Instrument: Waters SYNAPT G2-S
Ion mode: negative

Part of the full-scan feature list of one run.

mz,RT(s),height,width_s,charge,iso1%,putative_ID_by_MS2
563.201,270,2.7e4,13,-,-,
337.134,270,1.4e4,17,-,-,
243.122,270,4.2e3,20,-,-,
449.195,270,2.5e3,33,-,-,
405.119,270,2.1e3,17,-,-,
265.104,270,2.0e3,25,-,-,
389.140,270,1.5e3,17,-,-,
489.134,270,1.2e3,24,-,-,
345.152,274,1.6e6,12,1,14,
269.148,274,3.0e5,13,1,11,C13H21N2O4-
413.137,274,8.0e4,12,1,17,
481.122,274,7.5e3,12,1,24,
361.146,274,6.3e3,21,-,-,
145.061,274,5.7e3,17,-,-,
385.181,274,4.7e3,17,1,21,
782.276,274,3.7e3,32,-,-,
541.256,274,3.6e3,12,1,36,
490.069,274,3.0e3,24,1,16,
475.107,274,1.5e3,28,-,-,
405.170,279,5.0e4,17,1,17,
347.166,279,2.9e4,17,1,16,
485.157,279,1.5e4,17,-,-,
427.151,279,8.9e3,13,-,-,
507.139,279,3.4e3,28,-,-,
267.120,279,2.7e3,28,-,-,
445.201,279,1.7e3,17,-,-,
483.139,279,1.3e3,32,-,-,
423.158,279,1.2e3,32,-,-,
383.148,282,9.5e3,12,1,18,
425.138,282,4.6e3,20,-,-,
447.119,282,1.2e3,28,-,-,
319.188,287,2.4e4,12,1,20,
217.016,287,4.6e3,20,-,-,
269.137,287,3.9e3,20,-,-,
333.203,287,2.4e3,15,-,-,
363.161,287,1.6e3,28,-,-,
509.230,290,1.1e4,16,1,30,
399.179,290,4.2e3,23,-,-,
345.151,294,4.5e5,12,1,13,
413.137,294,5.3e4,12,1,18,
429.189,294,8.8e3,23,-,-,
481.122,294,7.3e3,12,1,22,
411.067,294,6.5e3,15,-,-,
549.108,294,4.3e3,28,-,-,
617.094,294,2.1e3,20,-,-,
393.234,294,1.7e3,12,-,-,
497.090,294,1.5e3,40,-,-,
383.166,294,1.5e3,15,1,33,
174.955,302,4.7e3,101,-,-,
398.122,302,4.3e3,12,1,31,
145.930,302,2.8e3,215,-,-,
248.958,302,1.9e3,85,-,-,
513.225,307,4.1e3,12,-,-,
493.161,307,1.3e3,20,-,-,
345.150,310,7.2e4,16,1,14,
243.121,310,1.7e4,16,1,13,C12H19O5-
413.136,310,9.4e3,16,-,-,
265.103,310,8.9e3,16,1,13,
199.133,310,6.5e3,12,-,-,
425.175,310,5.6e3,13,1,23,
455.147,310,1.7e3,25,-,-,
229.016,310,1.5e3,12,-,-,
333.089,310,1.5e3,25,-,-,
433.200,310,1.3e3,16,-,-,
273.168,315,3.1e3,12,-,-,
413.212,315,1.3e3,16,-,-,
477.096,318,1.9e4,20,1,26,
499.077,318,6.8e3,25,1,30,
239.901,322,2.2e3,93,-,-,
235.924,322,1.6e3,85,-,-,
405.170,327,1.9e3,13,-,-,
130.966,327,1.6e3,198,-,-,
199.097,330,8.1e3,12,-,-,
221.078,330,5.2e3,28,-,-,
409.181,330,3.7e3,16,-,-,
355.099,330,2.7e3,16,-,-,
151.923,330,1.3e3,76,-,-,
473.137,335,2.2e4,13,-,-,
439.154,338,2.1e5,20,1,19,
461.135,338,5.5e4,16,-,-,
407.090,338,3.1e3,28,-,-,
383.129,338,1.6e3,20,-,-,
377.176,343,5.9e3,12,-,-,
155.107,343,2.6e3,28,-,-,
449.195,343,2.5e3,15,-,-,
399.157,343,2.2e3,20,-,-,
185.117,343,2.1e3,20,-,-,
495.143,343,1.5e3,28,-,-,
413.157,347,8.9e3,12,-,-,
400.137,347,3.5e3,12,1,40,
511.246,347,2.5e3,24,-,-,
347.167,350,1.1e5,12,1,15,
415.152,350,1.5e4,12,-,-,
449.135,350,1.3e3,45,-,-,
243.122,355,5.0e3,20,-,-,
435.216,355,3.1e3,20,-,-,
396.106,355,1.3e3,20,-,-,
495.215,358,1.2e5,12,-,-,
517.196,358,2.5e4,12,-,-,
345.151,358,2.4e4,17,1,19,
